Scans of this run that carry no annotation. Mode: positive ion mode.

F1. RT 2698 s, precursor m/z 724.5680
MZ=260.1343|INT=4
MZ=318.1906|INT=4
MZ=337.2126|INT=7
MZ=343.2330|INT=3
MZ=366.8824|INT=4
MZ=369.7356|INT=4
MZ=371.3028|INT=11
MZ=373.6806|INT=4
MZ=395.1319|INT=4
MZ=413.8394|INT=4
MZ=453.3423|INT=9
MZ=471.2817|INT=4
MZ=471.3530|INT=11
MZ=481.3379|INT=14
MZ=518.0324|INT=3
MZ=563.3795|INT=6
MZ=581.3914|INT=7
MZ=585.3854|INT=4
MZ=585.7508|INT=4
MZ=608.4040|INT=4
MZ=679.5201|INT=5
MZ=681.0435|INT=4
MZ=681.4971|INT=7
MZ=689.4552|INT=9
MZ=697.5210|INT=11
MZ=707.5081|INT=100

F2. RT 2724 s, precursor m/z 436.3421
MZ=182.1541|INT=2
MZ=209.1648|INT=23
MZ=210.1489|INT=21
MZ=210.1682|INT=7
MZ=211.1522|INT=4
MZ=226.1915|INT=50
MZ=227.1949|INT=16
MZ=228.1595|INT=4
MZ=229.1626|INT=1
MZ=308.2697|INT=2
MZ=309.2536|INT=4
MZ=324.2643|INT=1
MZ=325.2959|INT=1
MZ=326.2801|INT=3
MZ=335.2442|INT=5
MZ=336.2282|INT=100
MZ=337.2315|INT=53
MZ=417.3223|INT=28
MZ=418.3256|INT=26
MZ=436.3364|INT=5

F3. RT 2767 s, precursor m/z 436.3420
MZ=182.1540|INT=2
MZ=209.1649|INT=22
MZ=210.1489|INT=16
MZ=210.1682|INT=5
MZ=211.1524|INT=4
MZ=226.1915|INT=48
MZ=227.1948|INT=12
MZ=228.1593|INT=4
MZ=309.2535|INT=3
MZ=324.2643|INT=1
MZ=325.2964|INT=2
MZ=326.2802|INT=4
MZ=335.2442|INT=5
MZ=336.2281|INT=100
MZ=337.2316|INT=37
MZ=417.3224|INT=33
MZ=418.3257|INT=19
MZ=436.3364|INT=11

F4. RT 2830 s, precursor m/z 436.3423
MZ=166.1589|INT=1
MZ=182.1537|INT=3
MZ=209.1649|INT=24
MZ=210.1489|INT=20
MZ=210.1683|INT=9
MZ=211.1523|INT=8
MZ=226.1915|INT=55
MZ=227.1743|INT=1
MZ=227.1949|INT=25
MZ=228.1596|INT=4
MZ=229.1632|INT=2
MZ=309.2537|INT=3
MZ=309.2735|INT=1
MZ=310.2577|INT=2
MZ=318.2166|INT=1
MZ=325.2968|INT=2
MZ=326.2804|INT=3
MZ=335.2440|INT=5
MZ=336.2282|INT=100
MZ=337.2316|INT=86
MZ=417.3222|INT=25
MZ=418.3258|INT=43

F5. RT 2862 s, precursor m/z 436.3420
MZ=166.1589|INT=1
MZ=182.1540|INT=2
MZ=209.1649|INT=23
MZ=210.1488|INT=18
MZ=210.1683|INT=7
MZ=211.1524|INT=5
MZ=226.1915|INT=51
MZ=227.1741|INT=1
MZ=227.1948|INT=16
MZ=228.1595|INT=4
MZ=229.1631|INT=1
MZ=308.2698|INT=1
MZ=309.2536|INT=3
MZ=310.2561|INT=2
MZ=318.2178|INT=1
MZ=326.2802|INT=3
MZ=335.2438|INT=6
MZ=336.2282|INT=100
MZ=337.2316|INT=55
MZ=417.3223|INT=28
MZ=418.3257|INT=24

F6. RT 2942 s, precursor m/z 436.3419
MZ=182.1538|INT=3
MZ=209.1649|INT=22
MZ=210.1489|INT=18
MZ=210.1682|INT=8
MZ=211.1522|INT=5
MZ=226.1914|INT=50
MZ=227.1948|INT=16
MZ=228.1595|INT=4
MZ=229.1636|INT=1
MZ=308.2691|INT=2
MZ=309.2534|INT=3
MZ=310.2569|INT=2
MZ=325.2956|INT=2
MZ=326.2799|INT=2
MZ=335.2439|INT=5
MZ=336.2281|INT=100
MZ=337.2315|INT=57
MZ=417.3222|INT=30
MZ=418.3257|INT=28
MZ=436.3358|INT=5

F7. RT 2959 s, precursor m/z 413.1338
MZ=156.1200|INT=4
MZ=159.9290|INT=5
MZ=161.9758|INT=4
MZ=206.1187|INT=4
MZ=215.0557|INT=4
MZ=249.0718|INT=4
MZ=270.0258|INT=5
MZ=270.0435|INT=4
MZ=288.3529|INT=4
MZ=289.0813|INT=4
MZ=309.7471|INT=4
MZ=338.9721|INT=5
MZ=360.0245|INT=6
MZ=368.0779|INT=14
MZ=369.0796|INT=100
MZ=369.1265|INT=6
MZ=386.0822|INT=4
MZ=395.0674|INT=5
MZ=396.0695|INT=61
MZ=396.1273|INT=54
MZ=397.0722|INT=10
MZ=404.2882|INT=12
MZ=404.7829|INT=14

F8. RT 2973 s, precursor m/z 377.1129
MZ=303.0399|INT=3
MZ=321.0508|INT=14
MZ=331.0714|INT=20
MZ=349.0818|INT=100
MZ=377.1131|INT=62

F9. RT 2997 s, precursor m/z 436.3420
MZ=182.1539|INT=2
MZ=192.1381|INT=1
MZ=209.1648|INT=22
MZ=210.1489|INT=18
MZ=210.1683|INT=6
MZ=211.1522|INT=5
MZ=226.1915|INT=52
MZ=227.1948|INT=16
MZ=228.1595|INT=4
MZ=308.2694|INT=2
MZ=309.2534|INT=3
MZ=310.2579|INT=1
MZ=326.2801|INT=3
MZ=335.2438|INT=5
MZ=336.2281|INT=100
MZ=337.2316|INT=55
MZ=391.3442|INT=1
MZ=417.3222|INT=30
MZ=418.3259|INT=24
MZ=436.3355|INT=4

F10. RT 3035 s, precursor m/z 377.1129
MZ=303.0396|INT=3
MZ=321.0508|INT=13
MZ=331.0714|INT=21
MZ=349.0817|INT=100
MZ=377.1131|INT=39

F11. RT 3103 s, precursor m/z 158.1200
MZ=72.0807|INT=2
MZ=100.0757|INT=4
MZ=112.1120|INT=2
MZ=113.0597|INT=11
MZ=113.1074|INT=2
MZ=114.0914|INT=47
MZ=140.1070|INT=100
MZ=141.0910|INT=4
MZ=141.1386|INT=2

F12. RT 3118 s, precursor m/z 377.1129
MZ=303.0394|INT=2
MZ=321.0506|INT=11
MZ=331.0713|INT=20
MZ=349.0817|INT=100
MZ=377.1131|INT=36

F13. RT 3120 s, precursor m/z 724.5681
MZ=190.8342|INT=3
MZ=210.7968|INT=3
MZ=216.1436|INT=3
MZ=251.1583|INT=3
MZ=275.9798|INT=4
MZ=305.6823|INT=3
MZ=328.2234|INT=3
MZ=344.1089|INT=3
MZ=423.8907|INT=3
MZ=429.6645|INT=3
MZ=454.6796|INT=3
MZ=505.1027|INT=12
MZ=506.1064|INT=37
MZ=523.1136|INT=35
MZ=524.1172|INT=100
MZ=538.9901|INT=3
MZ=616.1710|INT=37
MZ=617.1721|INT=5
MZ=706.1995|INT=5

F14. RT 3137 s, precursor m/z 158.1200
MZ=72.0808|INT=2
MZ=100.0757|INT=7
MZ=112.0757|INT=1
MZ=112.1121|INT=2
MZ=113.0597|INT=11
MZ=113.1074|INT=2
MZ=114.0914|INT=50
MZ=140.1071|INT=100
MZ=141.0910|INT=6
MZ=141.1386|INT=2

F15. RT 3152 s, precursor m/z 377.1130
MZ=303.0398|INT=2
MZ=321.0507|INT=11
MZ=331.0713|INT=19
MZ=349.0817|INT=100
MZ=377.1131|INT=31

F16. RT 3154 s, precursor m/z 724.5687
MZ=204.1552|INT=3
MZ=211.1757|INT=3
MZ=220.1869|INT=3
MZ=235.2988|INT=4
MZ=311.2390|INT=4
MZ=383.0559|INT=3
MZ=425.8673|INT=3
MZ=433.3940|INT=3
MZ=441.2902|INT=4
MZ=498.1482|INT=3
MZ=505.1038|INT=13
MZ=506.1071|INT=27
MZ=519.8922|INT=3
MZ=523.1137|INT=44
MZ=524.1173|INT=100
MZ=550.2822|INT=4
MZ=598.0089|INT=4
MZ=616.1716|INT=56
MZ=617.1741|INT=5
MZ=624.8129|INT=4
MZ=680.5170|INT=10

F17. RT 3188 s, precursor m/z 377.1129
MZ=303.0397|INT=2
MZ=321.0507|INT=12
MZ=331.0714|INT=19
MZ=349.0818|INT=100
MZ=377.1132|INT=33

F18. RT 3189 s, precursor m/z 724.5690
MZ=296.9981|INT=4
MZ=321.0535|INT=4
MZ=335.0342|INT=4
MZ=390.2535|INT=4
MZ=474.6947|INT=4
MZ=486.9318|INT=4
MZ=498.0385|INT=4
MZ=498.0792|INT=4
MZ=502.0263|INT=4
MZ=505.1038|INT=10
MZ=506.1068|INT=23
MZ=523.1136|INT=46
MZ=524.1171|INT=100
MZ=550.4277|INT=4
MZ=571.8255|INT=4
MZ=572.3430|INT=4
MZ=597.9050|INT=4
MZ=606.5354|INT=4
MZ=616.1716|INT=73
MZ=617.1756|INT=7
MZ=629.7628|INT=4
MZ=707.8999|INT=5

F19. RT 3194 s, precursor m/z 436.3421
MZ=182.1542|INT=2
MZ=209.1649|INT=23
MZ=210.1488|INT=18
MZ=210.1682|INT=8
MZ=211.1522|INT=5
MZ=226.1914|INT=51
MZ=227.1742|INT=2
MZ=227.1948|INT=18
MZ=228.1594|INT=4
MZ=229.1627|INT=1
MZ=308.2701|INT=2
MZ=309.2541|INT=3
MZ=325.2957|INT=1
MZ=326.2807|INT=3
MZ=335.2442|INT=5
MZ=336.2281|INT=100
MZ=337.2316|INT=58
MZ=391.3434|INT=1
MZ=417.3223|INT=28
MZ=418.3257|INT=26
MZ=436.3362|INT=4

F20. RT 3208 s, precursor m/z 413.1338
MZ=109.1500|INT=4
MZ=134.0663|INT=5
MZ=137.1163|INT=3
MZ=153.8807|INT=4
MZ=169.1707|INT=4
MZ=240.2605|INT=4
MZ=267.2678|INT=4
MZ=277.2974|INT=4
MZ=368.0762|INT=12
MZ=369.0797|INT=100
MZ=372.2947|INT=4
MZ=380.3686|INT=3
MZ=386.0667|INT=7
MZ=396.0691|INT=48
MZ=396.1270|INT=52
MZ=404.7871|INT=11

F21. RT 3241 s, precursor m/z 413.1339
MZ=125.1132|INT=4
MZ=151.0532|INT=5
MZ=157.0952|INT=5
MZ=211.9981|INT=7
MZ=237.1657|INT=5
MZ=278.3285|INT=6
MZ=284.8236|INT=5
MZ=302.9972|INT=6
MZ=368.0764|INT=15
MZ=369.0799|INT=100
MZ=378.1153|INT=6
MZ=396.0695|INT=52
MZ=396.1269|INT=56

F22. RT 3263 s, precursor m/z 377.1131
MZ=303.0396|INT=3
MZ=321.0507|INT=11
MZ=331.0713|INT=18
MZ=349.0817|INT=100
MZ=377.1131|INT=31

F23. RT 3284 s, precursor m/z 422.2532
MZ=121.0980|INT=5
MZ=124.1052|INT=6
MZ=158.1870|INT=6
MZ=210.7897|INT=6
MZ=255.7911|INT=6
MZ=299.0166|INT=7
MZ=375.2548|INT=5
MZ=377.1132|INT=100
MZ=378.0034|INT=6
MZ=404.2386|INT=8
MZ=412.6591|INT=5

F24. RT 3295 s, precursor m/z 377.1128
MZ=303.0398|INT=3
MZ=321.0507|INT=13
MZ=331.0713|INT=19
MZ=349.0817|INT=100
MZ=377.1130|INT=45

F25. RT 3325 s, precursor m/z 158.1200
MZ=72.0808|INT=2
MZ=100.0757|INT=6
MZ=112.1121|INT=2
MZ=113.0596|INT=10
MZ=113.1074|INT=2
MZ=114.0914|INT=52
MZ=140.1070|INT=100
MZ=141.0909|INT=6
MZ=141.1386|INT=3

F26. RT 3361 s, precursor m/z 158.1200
MZ=72.0806|INT=2
MZ=87.0918|INT=1
MZ=98.0962|INT=1
MZ=100.0756|INT=7
MZ=112.0758|INT=1
MZ=112.1120|INT=2
MZ=113.0597|INT=10
MZ=113.1073|INT=2
MZ=114.0913|INT=48
MZ=140.1070|INT=100
MZ=141.0909|INT=6
MZ=141.1382|INT=1

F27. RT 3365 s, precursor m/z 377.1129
MZ=303.0395|INT=2
MZ=321.0507|INT=13
MZ=331.0713|INT=19
MZ=349.0817|INT=100
MZ=377.1131|INT=40

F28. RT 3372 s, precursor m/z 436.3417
MZ=182.1540|INT=2
MZ=209.1649|INT=22
MZ=210.1489|INT=18
MZ=210.1684|INT=7
MZ=211.1523|INT=4
MZ=226.1915|INT=51
MZ=227.1746|INT=1
MZ=227.1949|INT=15
MZ=228.1596|INT=4
MZ=229.1632|INT=1
MZ=308.2693|INT=1
MZ=309.2538|INT=3
MZ=310.2576|INT=1
MZ=318.2184|INT=2
MZ=325.2964|INT=2
MZ=326.2800|INT=2
MZ=335.2444|INT=4
MZ=336.2282|INT=100
MZ=337.2316|INT=55
MZ=417.3223|INT=31
MZ=418.3258|INT=24
MZ=436.3366|INT=4

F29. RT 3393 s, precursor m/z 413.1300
MZ=175.0029|INT=1
MZ=323.0817|INT=2
MZ=341.0918|INT=2
MZ=368.0766|INT=100
MZ=377.1135|INT=5
MZ=385.0519|INT=2
MZ=385.0814|INT=2
MZ=394.0824|INT=1
MZ=394.9696|INT=1
MZ=395.0662|INT=34
MZ=395.1239|INT=44
MZ=395.2760|INT=1
MZ=396.0691|INT=8
MZ=396.1371|INT=1
MZ=403.7923|INT=2
MZ=404.2824|INT=4

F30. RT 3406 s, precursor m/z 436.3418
MZ=182.1538|INT=3
MZ=209.1648|INT=23
MZ=210.1488|INT=18
MZ=210.1683|INT=8
MZ=211.1522|INT=5
MZ=226.1914|INT=52
MZ=227.1947|INT=17
MZ=228.1596|INT=4
MZ=229.1627|INT=1
MZ=308.2698|INT=2
MZ=309.2532|INT=2
MZ=310.2574|INT=1
MZ=318.2180|INT=1
MZ=325.2949|INT=1
MZ=326.2807|INT=3
MZ=335.2444|INT=6
MZ=336.2281|INT=100
MZ=337.2315|INT=59
MZ=417.3223|INT=32
MZ=418.3258|INT=25
MZ=436.3362|INT=5

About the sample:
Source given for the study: environmental samples
Acquired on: LTQ Orbitrap Velos Pro
Treatment: DBNPA biocide
Microcosm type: abiotic
Material: stream water
Time: day 28
Setting: Laurel stream
Health: hydraulic fracturing impacted
Dataset: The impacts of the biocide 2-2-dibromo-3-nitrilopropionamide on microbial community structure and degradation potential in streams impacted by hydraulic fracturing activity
